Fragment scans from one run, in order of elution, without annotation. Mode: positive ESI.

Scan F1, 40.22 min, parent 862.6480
mz_values: [264.269, 265.274, 282.279, 490.501, 502.499, 503.500, 504.503, 520.428, 520.509, 521.510, 522.514, 538.524, 682.561, 683.589, 725.563, 844.613, 845.611]
intensity_values: [419, 91, 61, 43, 199, 84, 42, 26, 999, 359, 61, 22, 31, 34, 25, 47, 38]

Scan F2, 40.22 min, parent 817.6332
mz_values: [226.944, 272.107, 342.216, 355.281, 370.256, 409.138, 410.154, 442.321, 469.361, 489.348, 533.420, 570.900, 746.499, 759.531, 761.558, 814.586, 815.618]
intensity_values: [509, 428, 387, 428, 387, 693, 428, 428, 999, 387, 448, 448, 367, 612, 367, 347, 428]

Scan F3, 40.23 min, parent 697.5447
mz_values: [104.108, 121.102, 123.118, 146.983, 149.128, 158.969, 184.074, 187.137, 216.918, 226.953, 264.264, 279.284, 309.259, 310.718, 311.294, 312.296, 313.295, 333.236, 335.217, 337.291, 339.288, 365.178, 391.190, 409.152, 438.285, 514.459, 515.462, 516.464, 638.453, 639.271, 639.456, 641.486, 655.485, 659.297, 694.403, 695.552]
intensity_values: [74, 70, 100, 192, 70, 74, 422, 89, 78, 111, 74, 74, 74, 78, 814, 244, 63, 85, 74, 81, 303, 70, 78, 67, 59, 725, 285, 118, 999, 81, 311, 55, 63, 137, 92, 63]

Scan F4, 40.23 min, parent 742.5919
mz_values: [111.125, 141.167, 146.981, 147.987, 164.010, 164.951, 184.073, 185.078, 201.166, 226.956, 281.277, 283.111, 292.232, 294.199, 297.263, 309.266, 319.257, 325.260, 369.197, 377.251, 434.284, 453.327, 469.365, 471.375, 537.520, 538.531, 549.361, 559.463, 559.513, 565.436, 604.560, 640.448, 683.499, 684.507, 686.499, 689.315]
intensity_values: [48, 44, 196, 44, 44, 53, 999, 55, 44, 55, 44, 44, 44, 42, 40, 46, 40, 44, 53, 40, 40, 42, 78, 40, 91, 107, 40, 74, 93, 51, 40, 42, 314, 287, 44, 42]

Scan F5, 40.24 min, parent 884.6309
mz_values: [226.950, 338.965, 362.933, 379.053, 409.155, 430.901, 434.152, 437.206, 438.205, 439.212, 439.775, 441.300, 442.303, 469.357, 470.355, 545.127, 546.526, 723.072, 746.513, 817.625, 818.604, 838.596]
intensity_values: [151, 107, 190, 93, 190, 151, 93, 161, 107, 107, 112, 999, 205, 205, 136, 151, 156, 97, 146, 166, 141, 93]

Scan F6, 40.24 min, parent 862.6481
mz_values: [252.269, 256.266, 264.268, 265.272, 266.272, 282.281, 490.504, 491.504, 502.496, 503.504, 504.514, 520.510, 521.511, 522.517, 539.524, 682.563, 844.609, 845.623]
intensity_values: [31, 24, 349, 106, 23, 48, 44, 20, 153, 59, 28, 999, 336, 77, 21, 27, 41, 25]

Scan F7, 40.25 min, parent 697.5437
mz_values: [98.018, 120.012, 120.968, 146.983, 153.131, 164.009, 184.072, 205.963, 220.136, 226.956, 247.241, 249.174, 261.251, 279.270, 294.938, 311.294, 311.361, 312.299, 312.371, 313.296, 339.288, 362.924, 364.257, 390.263, 415.301, 492.490, 514.461, 515.464, 515.780, 516.473, 546.499, 638.448, 639.453, 639.537, 640.456, 656.450]
intensity_values: [39, 47, 43, 170, 41, 57, 296, 45, 41, 45, 47, 30, 41, 30, 30, 999, 43, 199, 43, 41, 306, 32, 45, 63, 45, 28, 421, 93, 41, 67, 45, 342, 195, 39, 51, 39]

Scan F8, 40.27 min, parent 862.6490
mz_values: [145.047, 256.269, 264.227, 264.268, 265.269, 282.281, 283.280, 409.170, 413.985, 490.491, 502.500, 503.503, 504.515, 520.508, 521.510, 522.519, 539.526, 682.553, 683.558, 844.615, 845.629]
intensity_values: [28, 35, 33, 672, 97, 52, 31, 22, 21, 54, 295, 102, 58, 999, 541, 117, 35, 33, 21, 85, 37]

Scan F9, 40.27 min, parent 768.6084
mz_values: [90.977, 123.119, 146.983, 164.007, 165.168, 169.193, 184.074, 185.070, 211.095, 226.951, 229.972, 243.261, 273.200, 307.304, 321.227, 322.270, 325.241, 345.271, 347.302, 362.925, 389.296, 430.912, 469.363, 515.461, 563.535, 569.186, 638.445, 697.526, 697.571, 698.518, 699.523, 708.619, 709.505, 710.515, 711.499, 728.464]
intensity_values: [119, 89, 292, 89, 89, 80, 999, 85, 89, 605, 106, 93, 93, 80, 93, 334, 89, 80, 97, 364, 80, 300, 347, 102, 203, 102, 279, 135, 85, 245, 93, 85, 982, 178, 174, 161]

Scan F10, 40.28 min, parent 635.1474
mz_values: [158.965, 226.953, 226.989, 227.960, 273.183, 337.090, 347.206, 355.059, 355.280, 362.921, 374.087, 391.288, 394.289, 467.300, 470.361, 475.375, 495.440, 497.376, 569.309, 616.687, 617.122, 631.488, 633.154, 633.410]
intensity_values: [193, 999, 69, 134, 99, 94, 104, 114, 104, 109, 114, 99, 74, 114, 94, 109, 119, 109, 109, 104, 79, 69, 129, 138]

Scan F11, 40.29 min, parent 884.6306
mz_values: [132.982, 273.173, 362.156, 362.932, 371.247, 409.147, 410.159, 413.957, 418.898, 430.910, 437.200, 438.197, 441.297, 442.312, 463.380, 469.371, 478.034, 498.912, 515.410, 545.133, 546.520, 547.545, 638.479, 697.525, 725.560, 742.434, 746.485, 747.489, 817.384, 817.632, 818.614, 821.593, 881.705]
intensity_values: [186, 118, 186, 195, 161, 161, 178, 220, 161, 178, 118, 127, 999, 313, 169, 330, 152, 110, 169, 381, 279, 152, 178, 220, 305, 161, 305, 118, 161, 288, 152, 110, 161]

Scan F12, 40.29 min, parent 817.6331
mz_values: [146.982, 164.008, 167.977, 184.070, 185.076, 226.952, 292.181, 365.128, 373.227, 376.321, 397.328, 409.149, 423.149, 451.289, 477.144, 500.227, 614.551, 697.512, 746.507, 747.525, 748.501, 751.505, 759.534, 759.602, 761.488, 761.535]
intensity_values: [575, 550, 474, 474, 650, 350, 575, 525, 550, 550, 474, 999, 550, 500, 325, 500, 550, 525, 450, 899, 425, 899, 500, 500, 525, 650]

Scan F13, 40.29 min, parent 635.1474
mz_values: [142.949, 158.965, 184.071, 226.952, 227.955, 228.954, 231.071, 283.258, 313.218, 341.202, 347.191, 362.925, 367.194, 379.211, 570.335, 617.111, 631.180, 632.163, 633.154, 633.414, 633.467]
intensity_values: [126, 258, 126, 999, 84, 100, 100, 100, 100, 121, 100, 84, 100, 105, 110, 74, 68, 74, 110, 147, 105]

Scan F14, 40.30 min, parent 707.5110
mz_values: [87.916, 117.090, 124.996, 158.962, 165.096, 169.941, 182.091, 184.073, 185.076, 186.077, 226.951, 334.238, 339.292, 340.284, 341.297, 353.219, 394.299, 428.248, 514.444, 577.226, 641.434, 641.487, 642.481, 643.491, 705.455]
intensity_values: [23, 21, 46, 21, 21, 23, 21, 999, 102, 21, 32, 25, 33, 21, 72, 23, 23, 25, 21, 21, 21, 48, 27, 21, 28]

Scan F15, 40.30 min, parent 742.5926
mz_values: [146.982, 147.153, 147.987, 164.013, 164.997, 184.074, 193.163, 226.950, 227.962, 279.117, 295.124, 299.151, 301.073, 302.070, 337.273, 343.309, 349.284, 362.921, 363.315, 441.293, 470.372, 476.148, 537.526, 538.532, 539.516, 555.491, 559.504, 600.503, 603.533, 676.523, 683.497, 684.502, 695.178, 704.457, 739.426, 739.572]
intensity_values: [107, 38, 40, 36, 54, 999, 34, 83, 45, 36, 36, 36, 34, 44, 51, 36, 38, 38, 42, 38, 40, 34, 96, 83, 34, 34, 58, 36, 40, 42, 297, 205, 34, 47, 44, 53]

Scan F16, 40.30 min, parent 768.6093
mz_values: [84.071, 90.979, 97.101, 104.108, 120.966, 146.981, 164.012, 169.191, 184.073, 226.951, 227.956, 245.129, 255.985, 273.165, 319.221, 322.268, 357.262, 361.271, 362.925, 447.757, 458.957, 469.363, 470.376, 471.357, 479.185, 487.244, 563.540, 585.524, 613.138, 625.513, 630.560, 638.455, 639.466, 697.524, 709.511, 710.521]
intensity_values: [78, 89, 71, 71, 71, 314, 271, 71, 999, 161, 121, 100, 93, 93, 89, 136, 78, 75, 75, 93, 82, 232, 75, 71, 71, 82, 161, 243, 71, 96, 89, 143, 107, 161, 564, 403]

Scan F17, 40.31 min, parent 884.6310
mz_values: [179.102, 301.076, 315.157, 362.920, 389.090, 409.158, 433.361, 437.194, 438.197, 441.296, 442.299, 442.359, 443.294, 469.366, 470.373, 511.329, 525.219, 546.522, 557.536, 566.875, 725.544, 742.589, 743.574, 746.509, 747.517, 817.616, 818.612, 820.612, 883.059]
intensity_values: [167, 184, 237, 184, 175, 245, 167, 219, 210, 999, 245, 167, 298, 123, 263, 193, 193, 394, 175, 201, 184, 201, 114, 219, 114, 298, 131, 158, 184]

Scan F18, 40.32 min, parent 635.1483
mz_values: [138.069, 158.966, 194.076, 209.105, 215.127, 224.060, 225.069, 226.847, 226.953, 227.954, 265.173, 267.093, 273.177, 294.943, 313.215, 321.321, 322.237, 323.223, 335.250, 362.936, 363.926, 411.092, 499.378, 559.378, 570.331, 632.185, 633.164, 633.412, 633.561]
intensity_values: [145, 389, 160, 160, 206, 160, 206, 145, 999, 358, 145, 160, 252, 152, 160, 175, 145, 145, 168, 191, 152, 160, 145, 152, 145, 145, 137, 397, 122]

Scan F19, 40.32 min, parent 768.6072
mz_values: [109.106, 120.967, 146.981, 151.035, 158.968, 164.008, 169.188, 184.072, 186.081, 195.135, 226.951, 228.948, 322.277, 327.235, 357.127, 357.255, 362.923, 363.922, 430.909, 441.310, 469.370, 515.460, 563.534, 564.538, 564.570, 585.521, 606.535, 638.454, 640.441, 697.519, 698.525, 709.518, 710.516, 710.627, 711.508, 711.562]
intensity_values: [86, 214, 295, 74, 105, 404, 78, 999, 74, 89, 377, 86, 206, 86, 93, 113, 190, 93, 93, 78, 225, 113, 198, 132, 148, 82, 82, 117, 101, 144, 175, 719, 295, 78, 198, 86]

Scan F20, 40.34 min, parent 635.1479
mz_values: [158.964, 207.097, 225.057, 226.951, 227.950, 294.943, 299.058, 337.112, 362.928, 363.929, 365.131, 373.111, 383.166, 409.149, 411.106, 467.377, 568.195, 581.249, 617.142, 619.173, 622.234, 632.185, 632.502, 633.150, 633.247, 633.435]
intensity_values: [248, 81, 70, 999, 70, 78, 74, 118, 70, 85, 74, 92, 74, 78, 70, 70, 78, 85, 56, 81, 74, 56, 81, 67, 70, 133]

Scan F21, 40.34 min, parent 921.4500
mz_values: [129.981, 178.100, 226.946, 226.970, 242.923, 263.137, 306.210, 409.153, 417.183, 469.365, 470.370, 471.372, 472.378, 474.392, 477.307, 493.115, 514.868, 555.270, 726.550, 919.083]
intensity_values: [289, 337, 229, 229, 241, 241, 265, 301, 241, 614, 999, 205, 193, 301, 397, 241, 241, 241, 168, 253]

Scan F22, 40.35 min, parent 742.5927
mz_values: [95.083, 104.107, 120.154, 146.981, 164.005, 164.997, 177.159, 184.073, 184.117, 185.077, 185.116, 225.251, 265.953, 267.967, 273.187, 341.305, 359.267, 360.274, 363.287, 383.201, 459.349, 463.230, 470.359, 471.357, 474.925, 531.415, 537.520, 538.524, 556.451, 559.510, 583.533, 683.493, 684.503, 685.509, 697.548, 740.626]
intensity_values: [60, 44, 40, 229, 40, 40, 42, 999, 54, 54, 48, 54, 63, 40, 52, 42, 44, 40, 83, 40, 46, 42, 42, 40, 40, 40, 159, 46, 44, 136, 52, 311, 250, 52, 42, 48]

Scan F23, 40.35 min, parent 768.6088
mz_values: [117.094, 121.104, 146.981, 164.010, 184.075, 185.077, 186.127, 226.951, 273.180, 289.248, 322.276, 362.930, 363.921, 422.298, 427.240, 429.235, 430.916, 443.254, 469.369, 498.904, 508.365, 515.458, 562.530, 563.536, 564.541, 625.514, 638.451, 639.454, 644.357, 654.337, 697.520, 707.496, 709.516, 710.512, 711.516, 766.568]
intensity_values: [85, 85, 470, 174, 779, 93, 89, 313, 106, 85, 313, 114, 93, 144, 93, 106, 258, 93, 157, 152, 93, 182, 93, 106, 258, 207, 157, 102, 89, 89, 195, 89, 999, 474, 119, 131]

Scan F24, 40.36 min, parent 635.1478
mz_values: [132.098, 158.965, 192.100, 226.950, 260.181, 283.259, 292.218, 311.279, 331.195, 337.159, 341.169, 356.349, 362.922, 363.925, 398.268, 420.352, 467.154, 535.078, 632.184, 633.067, 633.170, 633.407, 633.458, 633.501]
intensity_values: [107, 446, 136, 999, 136, 107, 107, 175, 107, 119, 102, 113, 243, 107, 107, 107, 113, 107, 90, 124, 305, 243, 389, 186]

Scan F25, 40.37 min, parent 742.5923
mz_values: [98.987, 105.108, 111.046, 146.981, 148.999, 169.188, 184.074, 185.078, 203.068, 203.144, 206.050, 225.259, 226.950, 265.961, 281.288, 288.285, 323.176, 333.192, 338.275, 365.158, 431.235, 443.065, 469.363, 470.383, 537.517, 538.534, 559.471, 559.504, 603.518, 605.540, 613.368, 683.501, 684.495, 685.500, 722.622, 739.565]
intensity_values: [50, 44, 55, 243, 48, 46, 999, 42, 42, 42, 55, 44, 83, 46, 61, 42, 44, 42, 85, 57, 46, 46, 83, 81, 219, 83, 37, 94, 96, 44, 44, 405, 263, 99, 42, 50]

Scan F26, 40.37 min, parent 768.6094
mz_values: [146.982, 164.007, 179.147, 184.074, 226.951, 279.273, 294.942, 322.194, 322.272, 349.220, 362.926, 378.909, 430.907, 448.168, 469.355, 471.373, 514.442, 563.540, 564.537, 585.510, 587.521, 638.451, 639.472, 697.535, 698.383, 698.531, 699.445, 707.508, 708.511, 709.512, 710.513, 711.522, 712.535, 725.518, 766.557, 766.622]
intensity_values: [510, 234, 96, 999, 506, 96, 163, 96, 155, 96, 355, 100, 318, 100, 125, 109, 171, 497, 150, 188, 171, 167, 117, 105, 117, 180, 105, 125, 167, 882, 309, 347, 100, 146, 125, 134]

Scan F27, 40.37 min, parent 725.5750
mz_values: [97.062, 113.099, 120.965, 145.997, 146.982, 153.126, 164.008, 166.012, 184.073, 206.048, 217.129, 226.952, 250.263, 279.269, 307.302, 337.269, 339.290, 340.293, 341.167, 390.275, 392.297, 401.269, 409.159, 469.367, 540.471, 541.472, 542.491, 543.497, 561.519, 666.486, 667.483, 681.475, 682.485, 686.449, 722.586, 723.530]
intensity_values: [93, 80, 202, 242, 129, 80, 999, 113, 618, 80, 80, 120, 83, 100, 120, 236, 359, 136, 110, 176, 139, 86, 110, 80, 146, 83, 415, 156, 83, 581, 362, 266, 156, 86, 129, 93]

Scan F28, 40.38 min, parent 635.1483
mz_values: [123.090, 158.961, 179.067, 184.070, 185.122, 226.952, 244.960, 274.185, 294.939, 301.065, 311.289, 335.267, 338.262, 341.176, 358.062, 362.926, 386.259, 392.173, 495.456, 542.494, 593.357, 617.114, 619.262, 631.180, 633.454]
intensity_values: [73, 238, 96, 88, 88, 999, 73, 61, 85, 88, 161, 92, 73, 104, 104, 100, 81, 73, 73, 81, 73, 50, 88, 65, 69]

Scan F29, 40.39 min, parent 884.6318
mz_values: [111.133, 219.099, 226.947, 264.280, 294.943, 362.928, 370.202, 373.203, 373.253, 404.094, 409.161, 414.304, 430.904, 435.233, 437.200, 441.297, 441.355, 442.299, 469.360, 489.341, 543.490, 545.135, 546.530, 613.102, 628.523, 746.522, 747.541, 814.567, 818.614, 819.598]
intensity_values: [215, 164, 344, 198, 284, 155, 181, 164, 189, 215, 241, 172, 112, 233, 172, 999, 172, 387, 310, 172, 189, 138, 172, 233, 198, 146, 112, 112, 233, 164]

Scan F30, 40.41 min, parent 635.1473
mz_values: [129.997, 158.963, 184.073, 204.032, 216.923, 226.951, 228.954, 229.785, 261.141, 294.925, 311.296, 341.164, 349.205, 362.927, 399.184, 449.276, 484.421, 492.474, 510.842, 547.441, 617.109, 633.137, 633.410]
intensity_values: [49, 100, 64, 49, 49, 999, 51, 49, 54, 54, 56, 49, 105, 41, 51, 56, 49, 54, 54, 49, 56, 51, 72]

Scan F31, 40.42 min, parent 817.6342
mz_values: [167.977, 177.132, 184.071, 226.951, 273.183, 307.136, 321.198, 362.924, 366.192, 369.238, 374.202, 409.147, 410.162, 431.904, 545.133, 565.283, 573.191, 615.447, 746.525, 747.489, 759.558, 815.468, 816.052]
intensity_values: [344, 393, 639, 884, 311, 311, 458, 327, 360, 327, 360, 999, 262, 311, 246, 311, 311, 344, 589, 278, 311, 393, 311]

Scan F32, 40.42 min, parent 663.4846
mz_values: [123.046, 153.005, 158.971, 171.013, 172.971, 226.114, 226.951, 265.973, 273.172, 276.125, 285.057, 309.275, 311.294, 312.288, 362.947, 366.291, 390.765, 391.303, 408.116, 476.359, 530.127, 660.279, 660.425, 661.193, 661.406, 661.452]
intensity_values: [699, 666, 799, 766, 699, 766, 899, 633, 533, 633, 666, 966, 999, 599, 633, 666, 766, 433, 699, 666, 666, 699, 533, 566, 500, 566]

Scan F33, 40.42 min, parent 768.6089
mz_values: [120.968, 146.982, 148.010, 158.963, 164.009, 184.073, 226.254, 226.950, 227.958, 233.175, 271.995, 272.947, 294.936, 322.267, 362.922, 390.301, 409.160, 430.913, 439.213, 469.362, 514.471, 563.542, 585.546, 604.542, 625.510, 629.539, 638.448, 639.457, 641.457, 697.522, 698.538, 709.428, 709.512, 710.524, 711.529, 753.634]
intensity_values: [85, 501, 94, 85, 217, 999, 94, 472, 149, 94, 89, 85, 170, 149, 480, 94, 123, 259, 102, 187, 98, 230, 136, 94, 98, 132, 123, 123, 89, 179, 102, 89, 595, 179, 128, 89]

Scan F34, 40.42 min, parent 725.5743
mz_values: [114.895, 120.966, 124.086, 135.115, 145.997, 146.982, 149.137, 164.007, 184.074, 207.099, 264.267, 265.140, 273.180, 279.272, 337.274, 338.291, 338.331, 339.288, 340.297, 361.269, 364.296, 386.247, 390.275, 392.295, 400.242, 542.487, 543.493, 544.506, 561.523, 583.503, 666.482, 667.490, 668.487, 681.485, 682.476, 683.478]
intensity_values: [80, 124, 80, 130, 184, 227, 74, 999, 705, 154, 77, 74, 144, 294, 124, 84, 87, 515, 120, 77, 80, 110, 200, 84, 74, 551, 190, 114, 114, 90, 739, 281, 110, 200, 130, 100]

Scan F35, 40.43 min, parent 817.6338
mz_values: [146.982, 148.846, 184.069, 226.155, 226.950, 269.975, 275.128, 326.921, 409.152, 410.160, 430.914, 474.937, 616.582, 698.550, 746.512, 747.526, 748.509, 754.545, 761.540, 762.573, 763.583, 814.578, 815.504]
intensity_values: [531, 446, 637, 425, 765, 467, 404, 404, 999, 659, 489, 404, 404, 574, 467, 383, 446, 446, 340, 467, 446, 446, 467]

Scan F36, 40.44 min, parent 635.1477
mz_values: [102.091, 158.964, 225.009, 226.952, 227.958, 292.190, 293.994, 320.251, 331.234, 338.214, 350.235, 362.922, 365.135, 412.081, 469.370, 479.227, 499.021, 563.337, 632.411, 633.383, 633.420, 633.456]
intensity_values: [38, 121, 42, 999, 68, 49, 38, 38, 38, 40, 42, 79, 26, 36, 68, 36, 53, 38, 38, 38, 26, 66]

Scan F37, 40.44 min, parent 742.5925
mz_values: [109.099, 113.129, 120.966, 146.981, 164.012, 184.073, 185.081, 219.104, 226.951, 247.149, 263.230, 265.969, 275.188, 293.203, 295.212, 321.166, 349.212, 359.278, 401.950, 409.184, 468.189, 468.327, 470.365, 474.192, 498.897, 537.513, 538.527, 560.508, 583.311, 597.508, 603.539, 605.521, 638.444, 683.491, 684.504, 685.508]
intensity_values: [44, 54, 46, 120, 48, 999, 52, 50, 115, 59, 44, 72, 50, 52, 52, 44, 46, 44, 44, 44, 50, 50, 61, 44, 54, 96, 78, 61, 52, 48, 89, 57, 46, 385, 181, 57]

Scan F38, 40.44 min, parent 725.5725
mz_values: [113.976, 117.070, 120.966, 138.138, 145.995, 146.980, 153.128, 163.913, 164.009, 184.072, 185.078, 206.063, 207.216, 226.954, 279.271, 307.226, 307.298, 337.275, 339.288, 339.352, 386.231, 390.280, 409.166, 441.229, 469.363, 479.332, 542.489, 543.494, 561.521, 562.521, 664.471, 666.485, 667.484, 681.480, 682.479, 683.497]
intensity_values: [92, 95, 311, 81, 265, 194, 102, 88, 999, 420, 159, 102, 85, 131, 120, 124, 117, 364, 791, 88, 148, 148, 162, 120, 131, 106, 636, 215, 173, 109, 159, 628, 198, 519, 120, 88]

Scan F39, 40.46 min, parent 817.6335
mz_values: [164.007, 184.074, 226.953, 227.954, 265.965, 270.979, 299.164, 343.213, 349.202, 355.077, 362.923, 367.258, 374.321, 409.157, 427.248, 430.906, 617.353, 635.535, 726.552, 743.600, 746.505, 747.504, 748.511, 755.491, 762.535, 805.158, 815.025, 815.574]
intensity_values: [874, 999, 728, 354, 500, 354, 541, 437, 396, 437, 520, 479, 458, 832, 458, 437, 396, 396, 354, 562, 291, 291, 687, 396, 541, 312, 396, 354]

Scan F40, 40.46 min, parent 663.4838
mz_values: [121.012, 139.042, 161.044, 165.119, 184.078, 226.951, 253.149, 310.307, 311.289, 349.157, 349.205, 351.226, 362.938, 449.912, 463.255, 469.373, 473.253, 601.359, 639.455, 661.416]
intensity_values: [512, 640, 538, 563, 589, 999, 563, 538, 794, 615, 512, 512, 512, 512, 487, 359, 512, 487, 512, 666]

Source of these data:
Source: Homo sapiens
Instrument: maXis
Method: maXis instrument, HPLC
Material: sputum
Clinical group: cystic fibrosis
Data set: CF sputum HPLC CF v non-CF maxis
MassIVE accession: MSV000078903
